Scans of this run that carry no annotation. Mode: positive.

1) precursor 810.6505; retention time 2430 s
m/z (Th)	Abundance (%)
751.6398	100
793.6274	92
625.6222	62
810.6414	39
723.6394	33
792.7174	28
184.0169	23
603.6624	21
207.9816	19
473.3104	14

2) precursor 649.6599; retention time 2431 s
m/z (Th)	Abundance (%)
338.3545	100
312.3311	37
631.5510	16
589.5048	8
632.6005	6
591.6401	5
593.4901	3

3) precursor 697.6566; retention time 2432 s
m/z (Th)	Abundance (%)
599.6742	100
680.5337	99
679.5761	84
600.7281	58
637.4905	32
638.5343	30
360.3985	27
639.5764	25
577.3870	21
641.3471	20

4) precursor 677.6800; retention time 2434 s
m/z (Th)	Abundance (%)
339.3666	100
340.3495	61
338.3657	52
659.5308	4
322.3993	3

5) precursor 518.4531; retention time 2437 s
m/z (Th)	Abundance (%)
406.3759	100
473.3907	97
363.3736	10
501.4642	6
500.3862	5
360.3824	5
251.2914	5
407.0497	5

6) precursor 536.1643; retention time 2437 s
m/z (Th)	Abundance (%)
299.0610	100
281.0504	59
149.0444	50
415.0355	43
344.9751	21
359.0275	16
167.0550	14
221.0835	11
223.0629	10
341.0169	9

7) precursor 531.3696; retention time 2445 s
m/z (Th)	Abundance (%)
513.5110	100
475.3445	58
459.3394	18
473.5165	17
403.2854	16
514.4274	14
471.5647	14
512.6580	12
325.2556	12
457.4887	11

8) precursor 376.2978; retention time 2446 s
m/z (Th)	Abundance (%)
358.2212	100
359.2736	49
341.1969	31
367.7381	15
123.1234	13
321.2299	12
239.2331	12
250.2566	11
373.3379	11
221.1827	9

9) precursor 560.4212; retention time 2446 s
m/z (Th)	Abundance (%)
517.3242	100
499.3153	10
138.1273	8
397.3640	7
345.9304	5
123.1154	5
307.1776	5
449.2265	4
247.0443	4
106.9959	4

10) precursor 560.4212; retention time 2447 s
m/z (Th)	Abundance (%)
543.4740	100
542.5114	100
499.4152	54
517.4631	43
500.4459	24
525.5247	22
502.4955	18
541.6614	17
518.4896	15
524.8153	14

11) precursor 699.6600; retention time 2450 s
m/z (Th)	Abundance (%)
681.5722	100
682.5406	80
601.6605	64
641.6342	36
184.0621	33
579.5347	31
614.9059	28
683.7223	21
370.2308	21
369.1425	19

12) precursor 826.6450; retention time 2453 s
m/z (Th)	Abundance (%)
489.2972	100
808.7292	53
767.7496	47
641.6632	38
741.8867	25
809.7083	19
739.6559	15
433.3812	15
728.7297	12
790.6682	12

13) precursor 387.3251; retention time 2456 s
m/z (Th)	Abundance (%)
201.1313	100
369.3393	14
370.3362	10
173.0891	8
219.1481	8
331.1979	4
255.2033	4
269.3117	3

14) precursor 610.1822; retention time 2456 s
m/z (Th)	Abundance (%)
355.0687	100
285.0089	91
221.0835	52
299.0609	45
149.0444	44
239.0940	30
281.0504	27
400.9836	24
418.9943	18
344.9750	16

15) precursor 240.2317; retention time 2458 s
m/z (Th)	Abundance (%)
223.1806	100
205.1635	40
181.1671	38
222.2620	12
114.1060	4
198.1907	4
170.1250	3
164.1456	3
142.1757	3

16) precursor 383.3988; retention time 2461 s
m/z (Th)	Abundance (%)
365.3491	100
323.2567	25
351.4060	16
347.3427	13
366.3950	12
327.3159	11
337.3584	10
324.3854	7
309.3606	7
239.1685	7

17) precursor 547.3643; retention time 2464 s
m/z (Th)	Abundance (%)
227.1995	100
199.1684	96
255.2307	9
171.1371	8
433.2472	4
377.1863	4
210.1843	3
121.1007	3
135.1166	3
109.1009	3

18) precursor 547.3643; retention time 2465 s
m/z (Th)	Abundance (%)
531.5341	100
227.2076	50
199.1821	48
530.6027	36
489.4091	17
529.7336	10
490.5437	8
255.2968	7
516.5522	6
488.5081	6

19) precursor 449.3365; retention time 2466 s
m/z (Th)	Abundance (%)
431.4545	100
432.3239	17
419.4166	14
389.3224	12
433.1141	11
391.4359	9
413.4028	8
403.4021	8
405.4821	6
361.3329	5

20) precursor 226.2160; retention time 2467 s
m/z (Th)	Abundance (%)
209.2322	100
191.1466	52
208.1757	37
166.1638	34
150.1901	11
155.1940	6
198.1208	3

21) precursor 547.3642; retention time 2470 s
m/z (Th)	Abundance (%)
529.5310	100
530.5475	44
487.4763	15
491.4421	14
489.5433	14
528.5534	13
473.4556	10
511.5301	9
459.5208	8
515.4767	6

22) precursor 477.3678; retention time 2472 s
m/z (Th)	Abundance (%)
459.4812	100
460.4639	42
421.3279	18
445.4876	15
401.3514	13
417.3911	12
431.4197	9
403.4017	9
389.4774	8
151.1863	8

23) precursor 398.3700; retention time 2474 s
m/z (Th)	Abundance (%)
380.3879	100
338.3769	30
368.3867	19
128.0705	11
325.3359	9
111.0433	8
350.3747	8
213.0539	7
100.0756	7
142.0863	7

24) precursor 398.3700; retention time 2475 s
m/z (Th)	Abundance (%)
380.3929	100
338.4035	12
381.3516	11
299.2417	10
352.4223	5
368.4284	5

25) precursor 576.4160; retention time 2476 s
m/z (Th)	Abundance (%)
558.5077	100
559.5662	72
557.7101	23
517.5050	19
518.6646	18
519.5151	18
529.5609	17
515.6190	16
491.4781	15
544.5089	13

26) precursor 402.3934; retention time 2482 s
m/z (Th)	Abundance (%)
115.0553	100
384.3515	35
385.3654	32
97.0610	13
151.0372	9
366.3977	7
99.1053	7
133.1171	6
123.1531	6
317.2840	6

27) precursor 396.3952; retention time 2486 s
m/z (Th)	Abundance (%)
323.3439	100
378.3139	59
354.3549	58
336.3618	37
379.3112	18
360.4178	10
337.3570	9
321.3414	8
355.3565	7
338.4025	6

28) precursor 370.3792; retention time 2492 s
m/z (Th)	Abundance (%)
352.4184	100
353.4019	38
314.3430	14
310.2953	12
324.4008	10
328.1787	9
340.3568	7
334.3000	7
351.7471	6
335.3830	5

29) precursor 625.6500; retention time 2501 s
m/z (Th)	Abundance (%)
313.3742	100
314.3639	49
312.3731	48
607.5961	6
608.4216	5

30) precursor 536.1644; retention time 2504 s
m/z (Th)	Abundance (%)
299.0611	100
281.0505	62
149.0445	53
415.0355	39
344.9753	24
167.0550	16
359.0276	15
221.0836	11
223.0629	10
341.0170	8

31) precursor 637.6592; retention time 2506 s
m/z (Th)	Abundance (%)
581.2400	100
163.0747	69
525.1824	35
363.1709	25
393.0827	15
307.1076	7
184.0724	7
205.8904	5
103.9554	5
191.0200	5

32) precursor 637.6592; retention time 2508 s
m/z (Th)	Abundance (%)
326.3514	100
581.3278	38
312.3476	16
619.5128	7
582.3777	4
577.5435	4
620.6015	4

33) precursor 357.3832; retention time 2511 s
m/z (Th)	Abundance (%)
312.3431	100
245.1834	32
115.0338	11
340.3750	9
301.1304	8
269.1891	8
338.7262	7
273.2210	6
283.1775	6
227.0701	6

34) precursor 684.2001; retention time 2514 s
m/z (Th)	Abundance (%)
359.0272	100
341.0166	52
149.0443	49
285.0085	41
225.0419	39
221.0833	37
355.0685	31
299.0605	24
239.0939	22
167.0548	14

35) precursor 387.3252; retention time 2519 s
m/z (Th)	Abundance (%)
201.1184	100
369.3860	48
173.1410	8
219.2633	7
331.2377	5
370.3490	5
201.8782	4

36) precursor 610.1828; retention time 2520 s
m/z (Th)	Abundance (%)
355.0688	100
285.0089	28
221.0835	24
299.0609	21
149.0444	15
239.0941	15
281.0504	14
400.9835	11
415.0350	10
418.9942	7

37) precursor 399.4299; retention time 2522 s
m/z (Th)	Abundance (%)
311.2929	100
324.3610	97
191.1058	87
328.3561	36
102.0912	23
111.0434	20
101.0592	19
218.1528	15
201.1265	12
109.1018	11

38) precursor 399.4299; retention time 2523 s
m/z (Th)	Abundance (%)
383.2951	100
382.3268	72
256.1634	49
300.2363	39
191.1150	32
311.3354	28
255.1886	25
273.2531	19
274.2646	19
365.3461	18

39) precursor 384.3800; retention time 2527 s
m/z (Th)	Abundance (%)
323.3561	100
366.3675	46
367.3358	30
324.2557	8
271.3375	7
328.2889	5
349.3661	4

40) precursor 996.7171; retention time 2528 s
m/z (Th)	Abundance (%)
255.2255	100
227.1585	59
622.2866	23
979.8533	17
979.2145	6
487.4088	4
559.5495	4
515.4855	3

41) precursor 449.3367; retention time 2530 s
m/z (Th)	Abundance (%)
431.4768	100
165.1689	12
183.1335	11
389.4589	11
413.4801	11
393.3074	9
432.4570	8
433.2815	7
403.4539	5
147.1645	4

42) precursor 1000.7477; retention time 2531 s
m/z (Th)	Abundance (%)
255.2310	100
227.1998	90

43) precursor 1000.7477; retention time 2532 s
m/z (Th)	Abundance (%)
255.1936	100
227.1827	58
984.0079	12
299.2425	7
387.4080	6
271.1780	4
915.6019	4
359.3650	4
256.1557	3
983.3457	3

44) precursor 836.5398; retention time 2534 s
m/z (Th)	Abundance (%)
651.6190	100
749.6843	49
777.6040	30
818.7124	11
629.7059	11
748.8174	10
227.2392	7
208.0227	6
357.1497	6
747.7444	5

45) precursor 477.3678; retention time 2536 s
m/z (Th)	Abundance (%)
459.4895	100
460.4494	38
421.3865	18
417.4295	12
419.4609	11
433.6644	7
403.3037	7
449.4910	6
209.2364	6
361.3321	6

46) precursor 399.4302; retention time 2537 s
m/z (Th)	Abundance (%)
255.1763	100
299.1728	88
381.2873	34
273.1779	29
231.1448	21
128.9734	11
199.1189	11
353.3901	10
382.3741	9
369.4105	5

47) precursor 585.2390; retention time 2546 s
m/z (Th)	Abundance (%)
568.1137	100
211.1262	16
339.9986	12
566.7657	8
568.7906	3

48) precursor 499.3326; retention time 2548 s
m/z (Th)	Abundance (%)
443.2692	100
387.2068	20
499.3314	11

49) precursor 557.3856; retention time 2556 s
m/z (Th)	Abundance (%)
501.3823	100
539.3614	81
540.4304	37
549.0876	17
499.4888	13
497.3695	12
369.3945	9
445.4515	7
372.3009	7
541.3806	7

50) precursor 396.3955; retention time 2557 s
m/z (Th)	Abundance (%)
378.3723	100
396.3970	53
379.2610	49
336.3106	23
338.3583	14
337.3266	12
360.4095	12
364.3934	7
350.4242	7
361.3968	6

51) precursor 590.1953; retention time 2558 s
m/z (Th)	Abundance (%)
590.1936	100
133.0855	26
291.2312	23
247.2040	8
177.1124	7
165.0906	6
567.4713	5
531.4608	5
376.1749	5
132.1717	4

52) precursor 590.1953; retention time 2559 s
m/z (Th)	Abundance (%)
573.4675	100
572.5360	31
571.6030	22
532.5266	9
531.5632	6
529.6187	5
505.3116	5
449.4330	4
582.0264	3
530.5281	3

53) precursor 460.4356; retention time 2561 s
m/z (Th)	Abundance (%)
131.0607	100
442.4755	40
443.3859	30
113.0368	29
404.2159	14
400.2704	12
402.3235	7
377.4453	6
375.1244	6
137.0587	5

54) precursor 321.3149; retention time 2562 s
m/z (Th)	Abundance (%)
303.2966	100
137.0829	7
111.0778	5
109.0631	5
135.1070	4
191.2030	4
208.9414	3
149.1562	3

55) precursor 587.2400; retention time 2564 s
m/z (Th)	Abundance (%)
570.2444	100
569.3448	33
211.2049	14
342.0487	8
527.4341	5
212.1742	4
529.4656	4
551.8136	3
213.2018	3

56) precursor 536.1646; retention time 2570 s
m/z (Th)	Abundance (%)
299.0612	100
281.0505	59
149.0445	55
415.0356	41
344.9755	25
359.0278	16
167.0551	16
221.0837	11
223.0630	10
341.0171	8

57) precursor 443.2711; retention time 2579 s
m/z (Th)	Abundance (%)
387.2118	100
425.2522	12
426.4059	5
388.1757	4
358.4064	4
324.3891	4
331.1943	3
385.2685	3

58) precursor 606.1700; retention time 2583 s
m/z (Th)	Abundance (%)
588.6086	100
587.5946	56
265.3276	36
546.5348	31
545.6710	17
267.3311	16
589.4339	15
531.6745	13
574.6490	11
571.5732	10

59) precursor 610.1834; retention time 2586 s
m/z (Th)	Abundance (%)
355.0688	100
285.0088	27
221.0835	25
299.0609	21
239.0940	16
149.0444	15
281.0504	12
415.0355	11
400.9836	10
418.9942	7

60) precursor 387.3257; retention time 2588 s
m/z (Th)	Abundance (%)
201.0703	100
370.3434	88
352.3346	46
331.1530	42
369.2763	35
243.2164	15
219.0905	14
217.0964	12
173.1269	11
269.2247	5

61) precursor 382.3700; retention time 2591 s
m/z (Th)	Abundance (%)
364.3676	100
323.3626	85
365.3430	22
324.3378	15
352.7272	8
346.3784	6
350.3592	4
327.1357	4
310.3514	3

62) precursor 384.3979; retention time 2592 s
m/z (Th)	Abundance (%)
323.3297	100
366.3718	19
90.0546	3

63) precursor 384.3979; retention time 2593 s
m/z (Th)	Abundance (%)
323.3488	100
366.3961	53
367.3365	37
356.4189	11
342.3253	5
271.2531	4
272.2312	3
255.3102	3

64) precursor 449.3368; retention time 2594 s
m/z (Th)	Abundance (%)
431.3904	100
389.3304	12
432.3250	9
393.3902	6
391.3709	6
433.1991	5
295.2841	4
319.2047	4
403.4708	4
323.3293	4

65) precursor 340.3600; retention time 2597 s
m/z (Th)	Abundance (%)
323.3414	100
311.3873	45
296.3514	39
322.3632	28
294.2834	7
304.3696	5
227.2849	5
213.2232	5
303.3702	4
255.1975	4

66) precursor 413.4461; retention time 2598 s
m/z (Th)	Abundance (%)
395.3186	100
301.1774	61
396.3514	27
269.2996	23
357.2590	15
302.2209	14
287.2612	13
352.8322	13
273.2440	11
354.3231	10

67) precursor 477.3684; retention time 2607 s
m/z (Th)	Abundance (%)
459.4498	100
460.4060	45
417.4086	22
419.5018	17
458.7406	13
421.3501	12
441.4921	9
403.3064	8
151.1474	6
337.3611	6

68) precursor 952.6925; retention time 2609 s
m/z (Th)	Abundance (%)
255.2462	100
227.1899	67
935.8179	26
934.6249	5
487.4913	5
515.4333	4
559.5277	3

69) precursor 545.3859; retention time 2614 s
m/z (Th)	Abundance (%)
527.5067	100
489.3959	39
528.4469	32
487.3937	21
485.3788	18
471.4260	17
526.7055	16
488.7229	13
501.5732	11
510.4561	11

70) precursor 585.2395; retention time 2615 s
m/z (Th)	Abundance (%)
568.1159	100
566.6776	14
340.1508	10
211.2643	9
552.6241	8
371.3393	5
553.6083	5
529.4760	3

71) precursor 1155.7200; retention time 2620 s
m/z (Th)	Abundance (%)
1126.2408	100
1057.8220	70
1119.7866	60
1137.5891	53
985.5083	53
873.4072	51
1093.5488	47
654.6392	46
849.8625	37
1095.8134	36

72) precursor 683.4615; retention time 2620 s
m/z (Th)	Abundance (%)
264.2676	100
265.2710	38
500.4413	28
252.2676	12
282.2781	11
624.4342	9
146.9811	5
283.2808	5
552.6064	4
253.2710	3

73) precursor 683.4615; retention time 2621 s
m/z (Th)	Abundance (%)
502.5639	100
624.5366	93
264.2518	83
503.5742	69
520.5563	26
666.4435	26
665.5648	20
429.1001	20
265.3289	18
504.5824	18

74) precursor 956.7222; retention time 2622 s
m/z (Th)	Abundance (%)
255.2311	100
227.1998	96

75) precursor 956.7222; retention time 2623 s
m/z (Th)	Abundance (%)
255.2648	100
227.1979	59
939.8683	12
359.3213	6
387.4225	6
299.3347	5
271.2742	3

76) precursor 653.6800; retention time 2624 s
m/z (Th)	Abundance (%)
327.3857	100
326.3870	52
255.2553	12
635.5905	11
283.2549	6
621.6296	4
636.6692	4

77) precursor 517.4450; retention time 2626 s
m/z (Th)	Abundance (%)
405.3977	100
363.3719	15
502.5247	14
445.4857	4

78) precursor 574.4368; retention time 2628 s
m/z (Th)	Abundance (%)
556.5516	100
487.3546	56
555.7845	50
557.3843	27
542.5846	26
539.4198	22
538.3574	21
516.4277	20
537.2891	15
308.2599	14

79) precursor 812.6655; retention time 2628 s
m/z (Th)	Abundance (%)
207.9973	100
184.0726	34
605.5475	28
120.9658	16
627.5305	13
110.0209	5

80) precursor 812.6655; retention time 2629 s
m/z (Th)	Abundance (%)
487.3450	100
627.6257	55
326.3515	43
725.6195	24
207.9371	16
605.6129	15
431.3723	12
714.6271	11
753.7551	5
794.6365	5

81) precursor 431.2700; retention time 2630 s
m/z (Th)	Abundance (%)
375.1926	100
320.9296	27
314.3558	16
318.9046	16
413.3172	6
343.0526	5

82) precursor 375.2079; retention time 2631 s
m/z (Th)	Abundance (%)
319.1936	100
263.1992	3

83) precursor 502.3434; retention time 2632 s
m/z (Th)	Abundance (%)
390.2182	100
446.2805	53
264.2680	12
502.3432	8
334.1557	8
363.3221	4

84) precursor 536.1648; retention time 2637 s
m/z (Th)	Abundance (%)
299.0608	100
281.0502	63
149.0443	55
415.0351	40
344.9749	24
359.0271	17
167.0549	16
223.0627	11
221.0834	10
341.0168	9

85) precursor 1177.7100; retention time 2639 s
m/z (Th)	Abundance (%)
886.6099	100
885.6074	43
884.6035	16
1133.7140	15
724.5580	6
723.5564	4

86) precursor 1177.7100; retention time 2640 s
m/z (Th)	Abundance (%)
886.7377	100
885.7847	41
884.7587	14
1159.8728	6
887.4128	4

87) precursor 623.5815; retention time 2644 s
m/z (Th)	Abundance (%)
286.2257	100
623.5833	32
547.6886	31
337.2919	22
605.5765	22
567.4133	15
565.5378	9
269.2652	7
228.2881	4
563.6580	4

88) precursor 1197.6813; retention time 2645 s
m/z (Th)	Abundance (%)
336.0654	100
884.6028	47
1197.6807	10
1179.6694	9
132.9867	6
704.5410	4
226.0676	3

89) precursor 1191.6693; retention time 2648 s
m/z (Th)	Abundance (%)
261.0273	100
900.5779	75
542.2977	56
884.6038	46
279.0380	31
380.2459	15
321.0485	15
1191.6766	12
1147.6910	11
170.9956	6

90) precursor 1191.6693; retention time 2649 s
m/z (Th)	Abundance (%)
900.6903	100
884.7216	30
542.3158	19
1173.7902	12
780.6233	7

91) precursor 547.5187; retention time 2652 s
m/z (Th)	Abundance (%)
210.1805	100
530.5657	83
227.1981	30
529.5805	9

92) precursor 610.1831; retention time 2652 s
m/z (Th)	Abundance (%)
355.0687	100
285.0088	26
221.0835	24
299.0609	20
149.0443	16
239.0940	15
281.0504	11
400.9835	10
415.0352	9
418.9943	7

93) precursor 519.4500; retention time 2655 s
m/z (Th)	Abundance (%)
407.3812	100
406.3738	69
504.5169	23
501.5229	16
364.4286	13
365.3469	12
405.4240	10
447.4695	7
503.5926	5
363.4015	4

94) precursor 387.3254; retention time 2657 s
m/z (Th)	Abundance (%)
201.1307	100
243.1534	41
217.2230	33
331.2192	16
368.8540	14
219.1835	14
370.3957	10
261.1283	9
313.3856	8
329.3187	6

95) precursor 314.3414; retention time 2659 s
m/z (Th)	Abundance (%)
296.3666	100
297.2892	5

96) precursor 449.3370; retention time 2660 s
m/z (Th)	Abundance (%)
431.4756	100
432.4742	13
391.4580	12
433.1652	9
393.3810	8
389.4072	6
413.5057	5
417.3658	5
295.3540	4
407.4583	4

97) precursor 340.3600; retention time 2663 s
m/z (Th)	Abundance (%)
322.2622	100
268.2353	86
323.2919	60
284.3099	47
267.3201	26
311.3766	17
250.2975	17
280.2543	14
305.3471	13
304.2478	12

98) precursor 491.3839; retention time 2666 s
m/z (Th)	Abundance (%)
473.4769	100
431.4445	18
433.3690	17
435.3669	12
417.3956	10
455.5080	9
474.4905	9
403.2843	7
482.7496	7
434.4070	6

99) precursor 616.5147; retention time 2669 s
m/z (Th)	Abundance (%)
599.5911	100
598.5416	79
558.5402	60
557.5410	26
529.4399	25
607.6534	23
359.2298	22
476.4406	21
584.5347	20
141.1599	19

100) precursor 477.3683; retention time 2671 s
m/z (Th)	Abundance (%)
459.5357	100
460.4116	29
445.4198	11
417.4230	7
458.6617	7
415.7304	6
418.4434	6
351.3304	6
401.4822	6
420.7930	6

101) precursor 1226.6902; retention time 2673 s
m/z (Th)	Abundance (%)
1226.6782	100
909.6973	67
625.5900	61
1208.8829	49
309.3209	41
1142.0691	39
1141.0570	30
911.3779	25
591.3561	24
614.6119	20

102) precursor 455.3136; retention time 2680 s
m/z (Th)	Abundance (%)
437.3652	100
413.3974	48
395.3025	34
438.3235	31
315.2247	23
245.1239	21
399.3430	20
367.3161	17
239.2462	17
397.3680	16

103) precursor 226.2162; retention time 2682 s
m/z (Th)	Abundance (%)
167.1863	100
208.1831	58
166.1675	39
150.1668	17
209.2259	16
141.1296	11
100.0943	11
191.1700	5
136.0887	4
168.9946	4

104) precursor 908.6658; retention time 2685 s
m/z (Th)	Abundance (%)
255.2478	100
227.2144	80
891.7731	31
487.3440	5
890.6603	5
515.5017	4

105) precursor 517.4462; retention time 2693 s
m/z (Th)	Abundance (%)
405.3608	100
363.3649	15
502.4747	11
499.4861	8
405.9802	7

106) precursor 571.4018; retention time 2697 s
m/z (Th)	Abundance (%)
370.3575	100
369.3548	89
123.1166	48
368.3511	37
312.2967	30
124.1198	26
313.3001	25
102.0911	20
311.2936	16
371.3609	13

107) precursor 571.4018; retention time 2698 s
m/z (Th)	Abundance (%)
370.4325	100
369.4345	78
371.3876	28
553.5371	25
554.5605	17
562.9125	13
552.7297	9
513.2690	7
515.3361	7
312.3878	4

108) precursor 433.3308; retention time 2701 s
m/z (Th)	Abundance (%)
289.1221	100
275.0650	93
127.0883	67
141.0941	67
320.9972	47
293.1888	47
307.2159	41
415.3977	29
85.1084	28
322.9515	27

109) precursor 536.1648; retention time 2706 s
m/z (Th)	Abundance (%)
299.0610	100
149.0444	65
281.0504	59
344.9753	35
167.0550	19
415.0355	13
221.0835	12
359.0276	12
225.0421	9
223.0629	8

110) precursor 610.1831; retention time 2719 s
m/z (Th)	Abundance (%)
355.0688	100
285.0089	39
221.0836	28
299.0610	26
149.0444	19
239.0940	18
281.0504	14
400.9835	13
415.0352	10
418.9942	9

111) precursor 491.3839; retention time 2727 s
m/z (Th)	Abundance (%)
473.5136	100
431.4546	26
474.5052	15
433.5166	15
455.5551	9
403.2664	8
483.1783	6
435.4169	6
445.5329	6
472.4497	6

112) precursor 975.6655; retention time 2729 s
m/z (Th)	Abundance (%)
890.6766	100
957.7524	53
889.6810	50
917.8494	39
958.8219	37
695.5303	31
855.7310	25
939.9672	23
896.2797	22
825.6925	21

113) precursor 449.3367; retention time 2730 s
m/z (Th)	Abundance (%)
431.4861	100
391.4727	13
123.1521	11
413.4874	9
432.5316	8
393.3613	7
430.7837	4
151.1470	4
433.2262	4
193.2479	4

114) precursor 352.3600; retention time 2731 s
m/z (Th)	Abundance (%)
335.3371	100
317.3197	48
352.3629	31
334.3307	13
268.2965	8
254.2369	8
282.2757	8
226.2696	7
296.3242	6
198.1778	5

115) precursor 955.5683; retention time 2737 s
m/z (Th)	Abundance (%)
695.6138	100
937.9945	28
937.0511	27
696.6715	27
938.9106	26
835.7430	25
925.7767	23
870.7999	19
870.0173	16
629.5183	11

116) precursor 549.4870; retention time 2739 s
m/z (Th)	Abundance (%)
493.3175	100
531.5763	46
265.3319	16
494.3861	13
532.5273	11
489.4912	10
540.8804	9
475.4886	7
517.5393	5
530.8783	4

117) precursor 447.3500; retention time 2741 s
m/z (Th)	Abundance (%)
429.4423	100
289.1981	72
431.2420	63
141.1490	49
307.2689	35
99.1040	13
389.3615	12
387.3782	11
315.3863	11
391.4063	10

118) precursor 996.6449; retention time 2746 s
m/z (Th)	Abundance (%)
978.7677	100
911.6082	76
979.7441	42
227.2237	32
255.1602	31
937.6338	25
953.9038	21
948.6464	21
912.4985	19
694.6894	18

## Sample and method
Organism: Homo sapiens
Acquired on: LTQ Orbitrap Velos
Study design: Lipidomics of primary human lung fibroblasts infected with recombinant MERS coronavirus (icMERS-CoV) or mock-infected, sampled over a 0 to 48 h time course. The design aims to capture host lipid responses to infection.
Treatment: icMERS-CoV infection
Method: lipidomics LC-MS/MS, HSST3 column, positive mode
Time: 12 h
Material: primary lung fibroblasts
Dataset: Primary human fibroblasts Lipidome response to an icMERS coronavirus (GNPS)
